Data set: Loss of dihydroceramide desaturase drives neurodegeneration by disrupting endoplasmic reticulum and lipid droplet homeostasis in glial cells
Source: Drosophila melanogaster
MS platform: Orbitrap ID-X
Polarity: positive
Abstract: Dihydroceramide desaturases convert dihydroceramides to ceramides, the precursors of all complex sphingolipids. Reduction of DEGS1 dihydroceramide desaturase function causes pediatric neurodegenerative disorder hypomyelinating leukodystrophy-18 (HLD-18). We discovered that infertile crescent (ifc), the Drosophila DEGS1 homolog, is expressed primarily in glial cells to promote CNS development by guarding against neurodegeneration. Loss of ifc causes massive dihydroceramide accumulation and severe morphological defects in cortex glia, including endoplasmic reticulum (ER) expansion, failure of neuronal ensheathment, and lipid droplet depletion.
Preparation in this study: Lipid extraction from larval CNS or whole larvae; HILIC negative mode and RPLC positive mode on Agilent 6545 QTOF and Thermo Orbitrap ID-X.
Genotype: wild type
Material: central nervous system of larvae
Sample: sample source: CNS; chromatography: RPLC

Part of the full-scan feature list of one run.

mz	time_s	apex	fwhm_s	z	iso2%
923.781	1368	1.0e5	5	-	-
834.754	1368	5.1e4	13	1	-
917.699	1368	4.5e4	5	1	-
937.797	1368	4.6e4	4	1	-
832.739	1370	9.0e4	6	1	-
700.627	1370	5.3e4	5	1	-
728.658	1370	6.8e4	5	1	-
860.769	1370	6.2e4	8	-	-
859.757	1374	4.9e4	9	-	-
858.754	1376	7.7e4	8	-	-
1134.311	1376	1.1e5	5	-	-
886.785	1376	5.6e4	9	-	-
768.707	1376	1.1e5	5	-	-
1169.341	1377	2.8e5	6	-	-
1135.310	1377	4.7e4	5	1	-
769.711	1377	5.5e4	5	-	-
878.817	1378	1.6e5	5	1	23
815.652	1378	4.4e4	4	-	-
864.801	1378	2.7e5	5	1	21
799.679	1378	2.4e5	5	1	17
851.780	1379	9.5e4	5	-	-
841.668	1380	1.0e5	6	1	-
910.671	1380	6.3e4	7	1	-
861.766	1381	1.1e5	5	1	17
867.684	1383	2.1e5	6	1	20
887.781	1383	2.0e5	5	1	16
888.803	1383	5.0e4	5	1	-
936.687	1383	8.9e4	7	1	-
914.819	1386	4.3e4	7	1	-
893.699	1387	1.8e5	7	-	-
913.797	1387	1.9e5	7	1	18
929.833	1388	9.2e4	9	-	-
962.703	1388	7.3e4	7	1	-
880.735	1389	4.3e4	7	-	-
982.879	1389	2.5e5	5	1	26
894.703	1389	1.0e5	8	-	-
925.797	1389	1.6e5	5	-	-
939.812	1389	5.8e4	5	1	-
782.723	1389	4.6e4	10	1	-
968.864	1390	3.3e5	5	1	25
903.741	1390	3.1e5	5	1	20
919.715	1390	6.3e4	5	1	-
836.769	1391	6.3e4	10	1	-
808.739	1391	7.3e4	10	1	-
834.754	1392	1.1e5	8	1	-
862.785	1392	9.9e4	6	1	-
888.801	1394	7.4e4	7	-	-
889.804	1396	4.9e4	5	-	-
860.770	1396	1.1e5	6	1	-
797.742	1401	5.2e4	5	-	-
892.832	1403	2.8e5	5	1	23
827.710	1403	2.3e5	5	1	19
796.738	1403	9.4e4	8	-	-
906.848	1403	1.9e5	5	1	25
869.699	1404	1.3e5	5	1	20
889.797	1404	1.0e5	4	1	-
890.817	1404	4.9e4	4	-	-
938.703	1405	6.8e4	5	1	-
1321.377	1406	1.7e5	6	-	-
1283.348	1406	9.6e4	5	1	-
896.718	1406	8.3e4	5	-	-
916.833	1407	4.5e4	4	1	-
1317.379	1407	2.7e5	6	1	-
1322.376	1407	1.2e5	5	1	21
931.849	1407	8.8e4	5	-	-
915.813	1407	8.5e4	6	1	-
964.718	1407	5.6e4	6	1	-
1307.363	1408	3.0e5	6	1	28
895.715	1408	1.5e5	5	-	-
984.895	1408	1.9e5	5	1	25
927.813	1408	1.0e5	6	-	-
921.731	1408	4.4e4	5	1	-
970.879	1408	2.4e5	5	1	23
905.757	1409	2.4e5	5	1	22
838.785	1413	5.3e4	9	1	-
810.754	1414	7.0e4	9	1	19
864.800	1414	5.4e4	8	1	26
890.816	1415	4.9e4	7	-	-
836.770	1415	7.0e4	9	1	-
862.785	1416	7.4e4	6	1	-
1391.397	1419	2.3e5	5	1	-
920.864	1425	2.0e5	4	1	23
855.741	1425	1.4e5	4	1	19
934.879	1425	1.3e5	4	1	25
824.770	1425	1.3e5	10	1	-
960.895	1425	3.2e5	4	1	20
881.757	1425	3.1e5	4	1	21
897.731	1425	6.1e4	4	1	22
917.829	1425	5.3e4	4	1	-
933.865	1425	4.4e4	4	-	-
972.895	1426	1.0e5	5	1	26
907.772	1427	8.2e4	6	1	-
986.910	1427	7.3e4	5	1	27
1465.416	1429	1.6e5	5	1	-
838.785	1434	4.5e4	9	-	-
1498.408	1439	3.1e5	5	1	-
906.847	1443	1.0e5	4	1	22
880.831	1443	7.3e4	5	1	23
878.817	1443	1.2e5	5	1	-
852.801	1443	8.6e4	6	1	22
932.863	1444	8.0e4	5	1	25
904.832	1445	1.2e5	5	1	-
908.863	1460	5.5e4	5	-	-
880.832	1460	7.0e4	6	1	24
908.864	1476	5.7e4	5	1	27
225.209	1497	6.8e4	46	1	-
225.209	1501	6.3e4	2	-	-
225.209	1503	6.1e4	2	-	-
